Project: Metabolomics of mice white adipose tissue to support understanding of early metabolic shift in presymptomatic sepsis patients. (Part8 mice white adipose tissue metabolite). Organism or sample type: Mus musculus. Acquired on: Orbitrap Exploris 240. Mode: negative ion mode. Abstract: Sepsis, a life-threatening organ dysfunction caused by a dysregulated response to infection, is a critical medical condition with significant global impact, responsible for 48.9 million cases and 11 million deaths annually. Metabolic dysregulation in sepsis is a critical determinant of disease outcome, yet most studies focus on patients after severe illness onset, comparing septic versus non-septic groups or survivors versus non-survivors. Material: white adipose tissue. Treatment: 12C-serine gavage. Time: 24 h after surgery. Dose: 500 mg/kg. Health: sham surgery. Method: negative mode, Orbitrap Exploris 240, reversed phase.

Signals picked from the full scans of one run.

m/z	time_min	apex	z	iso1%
110.976	8.81	2.3e5	-	-
188.942	8.81	2.3e5	-	-
203.087	8.81	2.3e5	-	-
709.466	8.81	2.2e5	1	54
157.931	8.81	2.0e5	-	-
339.200	8.81	2.0e5	-	-
560.183	8.81	1.8e5	-	-
557.197	8.81	1.8e5	-	-
599.242	8.81	1.6e5	-	-
833.540	8.81	1.6e5	-	-
311.169	8.82	1.9e6	1	24
557.234	8.82	1.3e6	1	25
536.171	8.82	5.2e5	-	-
657.161	8.82	4.6e5	1	42
579.218	8.82	3.6e5	1	39
725.148	8.82	2.2e5	3	95
565.239	8.82	1.7e5	-	-
703.166	8.82	1.5e5	1	40
556.228	8.83	1.9e6	-	-
615.268	8.83	2.0e5	1	31
527.275	8.83	1.9e5	-	-
546.199	8.84	8.4e5	1	47
569.206	8.84	1.6e5	1	41
309.174	8.86	3.6e6	1	17
100.934	8.86	1.6e6	-	-
255.929	8.86	1.5e5	-	-
532.020	8.93	2.6e6	1	38
521.991	8.93	1.0e6	1	40
544.998	8.93	2.5e5	1	36
100.934	8.94	1.3e6	-	-
530.024	8.94	1.8e5	1	40
311.169	8.98	4.3e6	1	20
379.156	8.98	2.8e5	1	21
408.101	9.05	2.1e5	-	-
353.200	9.07	2.1e6	1	18
68.996	9.07	1.4e6	-	-
393.250	9.07	3.7e5	1	25
128.878	9.07	1.6e5	-	-
100.934	9.09	1.6e6	-	-
436.132	9.09	8.8e5	1	23
446.161	9.09	8.0e5	1	22
472.109	9.09	5.1e5	1	21
459.139	9.09	2.5e5	1	26
495.116	9.09	2.4e5	1	17
443.332	9.14	3.2e5	1	23
532.220	9.14	1.9e5	1	29
542.249	9.14	1.7e5	1	42
421.227	9.20	3.8e6	1	23
397.227	9.20	1.1e6	1	19
489.214	9.20	1.9e5	-	-
68.996	9.25	1.4e6	-	-
100.934	9.25	1.0e6	-	-
398.072	9.26	6.5e5	1	17
709.991	9.26	1.8e5	1	43
421.078	9.26	1.6e5	-	-
408.101	9.27	3.8e5	1	18
441.253	9.28	7.3e5	1	25
100.934	9.34	1.5e6	-	-
485.279	9.36	4.3e5	1	21
293.179	9.42	1.8e6	1	17
529.306	9.42	2.8e5	1	31
100.934	9.44	2.1e6	-	-
492.195	9.44	2.9e5	1	21
482.166	9.44	2.4e5	1	28
223.901	9.44	1.6e5	-	-
325.184	9.46	4.7e6	1	20
393.172	9.46	2.7e5	1	25
68.996	9.47	1.3e6	-	-
573.332	9.49	2.1e5	1	30
100.934	9.61	1.8e6	-	-
100.934	9.71	9.8e5	-	-
68.996	9.87	1.1e6	-	-
100.934	9.91	9.9e5	-	-
337.206	9.96	8.0e5	1	15
606.039	9.98	4.8e5	1	54
596.010	9.98	2.5e5	1	46
100.934	10.02	1.7e6	-	-
339.200	10.04	1.9e6	1	21
68.996	10.05	1.2e6	-	-
328.098	10.05	2.6e5	1	16
381.232	10.26	5.0e5	1	22
100.934	10.28	1.6e6	-	-
68.996	10.33	1.1e6	-	-
100.934	10.44	2.0e6	-	-
425.258	10.47	2.8e5	1	28
68.996	10.56	1.2e6	-	-
125.873	10.59	1.5e6	-	-
100.934	10.60	1.9e6	-	-
469.284	10.61	1.8e5	1	25
100.934	10.67	1.0e6	-	-
100.934	10.76	1.9e6	-	-
100.934	10.94	2.2e6	-	-
101.941	10.94	3.5e5	-	-
100.934	11.00	1.0e6	-	-
123.902	11.13	2.4e5	-	-
145.931	11.28	2.8e6	-	-
100.934	11.28	1.7e6	-	-
68.996	11.32	1.1e6	-	-
100.934	11.43	1.8e6	-	-
127.870	11.43	1.0e6	1	2
135.902	11.44	2.7e6	-	-
125.873	11.44	1.6e6	-	-
68.996	11.54	1.1e6	-	-
68.996	11.67	1.1e6	-	-
100.934	11.77	2.2e6	-	-
68.996	11.80	1.1e6	-	-
100.934	11.93	1.8e6	-	-
68.996	12.03	1.1e6	-	-
145.931	12.11	2.8e6	-	-
68.996	12.31	1.1e6	-	-
100.934	12.43	2.0e6	-	-
68.996	12.53	1.1e6	-	-
68.996	12.58	1.1e6	-	-
100.934	12.59	1.7e6	-	-
223.901	12.64	1.5e5	-	-
68.996	12.65	1.1e6	-	-
100.934	12.65	1.0e6	-	-
100.934	12.70	1.2e6	-	-
100.934	12.77	1.9e6	-	-
125.873	12.77	1.5e6	-	-
135.902	12.78	2.5e6	-	-
68.996	12.84	1.1e6	-	-
100.934	12.93	1.9e6	-	-
464.164	13.01	1.8e5	1	24
454.135	13.02	2.0e5	1	25
68.996	13.10	1.1e6	-	-
68.996	13.35	1.1e6	-	-
68.996	13.42	1.0e6	-	-
100.934	13.60	2.0e6	-	-
119.908	13.76	2.1e5	-	-
100.934	13.84	1.0e6	-	-
68.996	13.93	1.1e6	-	-
100.934	13.94	2.2e6	-	-
133.907	14.22	2.0e5	-	-
100.934	14.26	2.4e6	-	-
125.873	14.26	1.6e6	-	-
464.164	14.41	2.0e5	1	28
68.996	14.42	1.3e6	-	-
454.135	14.43	1.6e5	1	27
145.931	14.44	3.0e6	-	-
100.934	14.44	2.8e6	-	-
412.192	14.44	8.2e5	1	29
101.941	14.44	3.6e5	-	-
474.193	14.44	3.2e5	1	24
425.170	14.44	1.9e5	1	31
450.184	14.44	1.5e5	-	-
